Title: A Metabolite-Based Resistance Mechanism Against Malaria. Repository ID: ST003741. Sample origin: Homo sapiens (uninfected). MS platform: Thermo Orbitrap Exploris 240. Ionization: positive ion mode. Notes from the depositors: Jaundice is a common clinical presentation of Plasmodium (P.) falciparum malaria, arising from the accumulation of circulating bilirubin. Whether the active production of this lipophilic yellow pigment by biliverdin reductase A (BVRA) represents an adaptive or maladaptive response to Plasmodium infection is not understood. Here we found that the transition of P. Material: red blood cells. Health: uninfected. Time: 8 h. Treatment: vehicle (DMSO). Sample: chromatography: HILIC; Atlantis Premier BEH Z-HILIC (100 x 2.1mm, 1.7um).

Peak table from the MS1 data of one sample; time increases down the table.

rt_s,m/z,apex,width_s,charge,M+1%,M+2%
1036,800.1544,4.0e5,7,-,-,-
1036,794.8411,3.6e5,24,-,-,-
1036,894.1722,3.6e5,13,-,-,-
1036,896.2899,3.0e5,19,-,-,-
1036,885.5203,3.0e5,6,-,-,-
1036,850.1689,2.9e5,28,-,-,-
1036,838.3313,2.9e5,14,-,-,-
1036,779.7003,2.7e5,27,-,-,-
1036,893.8185,2.6e5,29,-,-,-
1036,888.8797,2.2e5,19,-,-,-
1036,846.6064,2.1e5,9,-,-,-
1036,894.7616,2.0e5,6,-,-,-
1036,837.4970,1.9e5,20,-,-,-
1036,888.5860,1.7e5,7,-,-,-
1036,887.1137,1.5e5,22,-,-,-
1037,797.9472,4.2e5,14,-,-,-
1037,838.7207,4.1e5,8,-,-,-
1037,802.2597,3.4e5,5,-,-,-
1037,891.6457,3.2e5,17,-,-,-
1037,846.6623,2.9e5,25,2,78,-
1037,64.0156,2.9e5,44,-,-,-
1037,850.5577,2.6e5,10,-,-,-
1037,794.5776,2.6e5,9,-,-,-
1037,765.4037,2.6e5,6,-,-,-
1037,892.8208,2.5e5,31,-,-,-
1037,857.6694,2.5e5,8,2,110,-
1037,756.3997,2.3e5,6,-,-,-
1037,886.5851,2.1e5,11,-,-,-
1037,889.5261,1.8e5,15,-,-,-
1037,845.9960,1.7e5,16,-,-,-
1037,813.0566,1.5e5,7,-,-,-
1037,74.0599,1.4e5,24,-,-,-
1037,849.0517,1.4e5,7,-,-,-
1038,838.7763,4.2e5,13,1,54,-
1038,805.7409,3.7e5,7,-,-,-
1038,800.3129,3.1e5,12,-,-,-
1038,758.4500,2.9e5,14,-,-,-
1038,805.6882,2.9e5,17,-,-,-
1038,837.1078,2.7e5,10,-,-,-
1038,779.5179,2.5e5,44,-,-,-
1038,857.5688,2.4e5,33,-,-,-
1038,795.2608,2.1e5,8,-,-,-
1038,88.5621,2.0e5,38,-,-,-
1038,802.4711,2.0e5,13,-,-,-
1038,837.7745,1.9e5,16,-,-,-
1038,793.3140,1.9e5,11,-,-,-
1038,88.5855,1.4e5,7,-,-,-
1038,848.2749,1.4e5,9,-,-,-
1039,837.8320,4.0e5,5,-,-,-
1039,857.2675,3.5e5,5,-,-,-
1039,797.9999,3.5e5,12,-,-,-
1039,754.4488,3.3e5,9,-,-,-
1039,756.5002,3.3e5,8,-,-,-
1039,796.0011,3.0e5,7,-,-,-
1039,723.2400,2.6e5,10,-,-,-
1039,794.3142,2.6e5,5,-,-,-
1039,796.5785,2.3e5,13,-,-,-
1039,794.2086,2.2e5,12,-,-,-
1039,758.5007,2.1e5,7,-,-,-
1039,890.1764,1.8e5,13,-,-,-
1039,759.8505,1.6e5,10,-,-,-
1039,885.7423,1.4e5,10,-,-,-
1040,842.8871,2.9e5,7,-,-,-
1040,885.6349,1.6e5,7,-,-,-
1040,847.9957,1.3e5,10,-,-,-
1041,798.5792,2.1e5,7,-,-,-
1041,755.2003,1.8e5,10,-,-,-
1041,845.1075,1.6e5,11,3,96,-
1041,838.1648,3.8e5,15,1,55,-
1041,799.7871,2.3e5,5,-,-,-
1041,843.2755,2.2e5,16,-,-,-
1041,779.6091,2.1e5,13,-,-,-
1041,894.6428,1.6e5,10,-,-,-
1041,303.8833,1.3e5,7,-,-,-
1042,857.4684,4.2e5,4,-,-,-
1042,891.5287,2.9e5,9,-,-,-
1042,885.4667,2.8e5,20,-,-,-
1042,757.7021,2.4e5,11,-,-,-
1042,839.9450,2.3e5,6,-,-,-
1042,890.2938,2.2e5,33,-,-,-
1042,850.6156,2.1e5,8,-,-,-
1042,756.2995,2.0e5,10,-,-,-
1042,858.2824,1.9e5,12,-,-,-
1042,793.9985,1.7e5,6,-,-,-
1042,758.6511,1.6e5,8,2,132,-
1042,801.4184,1.4e5,9,-,-,-
1042,721.0027,1.3e5,10,-,-,-
1042,887.0584,1.0e5,9,-,-,-
1043,759.3515,4.1e5,5,-,-,-
1043,891.3524,3.2e5,30,-,-,-
1043,794.1573,2.5e5,4,-,-,-
1043,837.9436,2.4e5,12,2,58,-
1043,802.3667,1.9e5,8,-,-,-
1043,793.2092,1.6e5,15,-,-,-
1043,839.7216,1.5e5,9,-,-,-
1043,836.2747,1.5e5,7,-,-,-
1043,793.1572,1.5e5,8,-,-,-
1043,888.9413,1.5e5,5,-,-,-
1043,858.3935,1.3e5,10,-,-,-
1043,885.3483,1.1e5,6,-,-,-
1043,794.3656,1.1e5,6,-,-,-
1044,844.7741,2.6e5,13,-,-,-
1044,896.3472,1.5e5,8,-,-,-
1044,839.2791,1.3e5,9,-,-,-
1044,813.3220,1.1e5,5,-,-,-
1044,892.7025,1.1e5,6,-,-,-
1044,210.1097,9.9e4,6,-,-,-
1045,802.5230,2.5e5,11,-,-,-
1045,721.4784,1.8e5,10,-,-,-
1045,800.4200,1.8e5,7,-,-,-
1045,894.5841,1.6e5,8,-,-,-
1045,890.2338,1.6e5,5,-,-,-
1046,846.7756,2.6e5,5,-,-,-
1046,891.8230,2.3e5,8,-,-,-
1046,891.4706,1.8e5,5,-,-,-
1046,895.9368,1.5e5,7,-,-,-
1046,885.8551,1.1e5,9,-,-,-
1046,840.1102,1.1e5,7,-,-,-
1047,890.1168,2.2e5,10,-,-,-
1047,838.5000,1.3e5,4,-,-,-
1047,194.9749,7.2e4,17,-,-,-
1048,759.7508,1.4e5,6,-,-,-
1049,858.1146,1.1e5,7,-,-,-
1049,897.1687,8.2e4,11,-,-,-
1049,146.1650,6.0e4,8,-,-,-
1050,72.0807,2.8e5,56,-,-,-
1050,887.2325,1.5e5,5,-,-,-
1050,832.3431,7.9e4,6,-,-,-
1051,116.1068,1.1e5,88,-,-,-
1052,102.1276,3.5e5,48,-,-,-
1052,139.1228,2.6e5,26,-,-,-
1052,100.1119,2.0e5,52,-,-,-
1052,857.3706,1.1e5,3,-,-,-
1052,714.8085,9.3e4,4,-,-,-
1052,837.3895,6.1e4,6,-,-,-
1052,159.1491,5.5e4,26,-,-,-
1052,185.1646,5.4e4,96,-,-,-
1052,113.1072,4.8e5,39,-,-,-
1052,184.1806,2.2e5,24,-,-,-
1052,156.1494,8.9e4,17,-,-,-
1052,117.1385,7.3e4,17,-,-,-
1052,416.3731,5.6e4,49,-,-,-
1053,90.0912,1.0e5,49,-,-,-
1053,69.0447,6.7e4,44,-,-,-
1053,144.1382,6.7e4,19,-,-,-
1054,779.4269,5.9e4,7,-,-,-
1055,157.1333,1.2e5,89,-,-,-
1055,842.2774,9.0e4,6,-,-,-
1056,194.1174,2.8e5,21,-,-,-
1056,167.1541,1.8e5,25,-,-,-
1056,143.1542,1.4e5,20,-,-,-
1056,112.0949,6.6e4,26,-,-,-
1057,182.1649,1.1e5,76,-,-,-
1063,303.8835,1.5e5,12,-,-,-
1063,158.9612,7.7e4,8,-,-,-
1065,194.1174,2.8e5,15,-,-,-
1073,111.0915,5.2e5,9,-,-,-
1082,111.0915,5.3e5,6,-,-,-
1086,194.1173,1.9e5,7,-,-,-
1088,111.0915,5.4e5,6,-,-,-
1088,113.1071,3.9e5,6,-,-,-
1095,111.0915,5.6e5,12,-,-,-
1095,115.1228,3.3e5,39,-,-,-
1104,111.0915,5.3e5,6,-,-,-
1112,111.0915,4.7e5,6,-,-,-
1113,239.1486,3.2e5,155,-,-,-
1117,74.0977,1.2e5,5,-,-,-
1120,194.1172,1.4e5,7,-,-,-
1128,239.1486,3.8e5,19,-,-,-
1132,194.1172,1.4e5,14,-,-,-
1140,85.0758,2.7e5,4,-,-,-
1141,194.1172,1.5e5,11,-,-,-
1160,239.1486,4.2e5,49,-,-,-
1161,194.1172,1.6e5,15,-,-,-
1175,194.1173,1.6e5,15,-,-,-
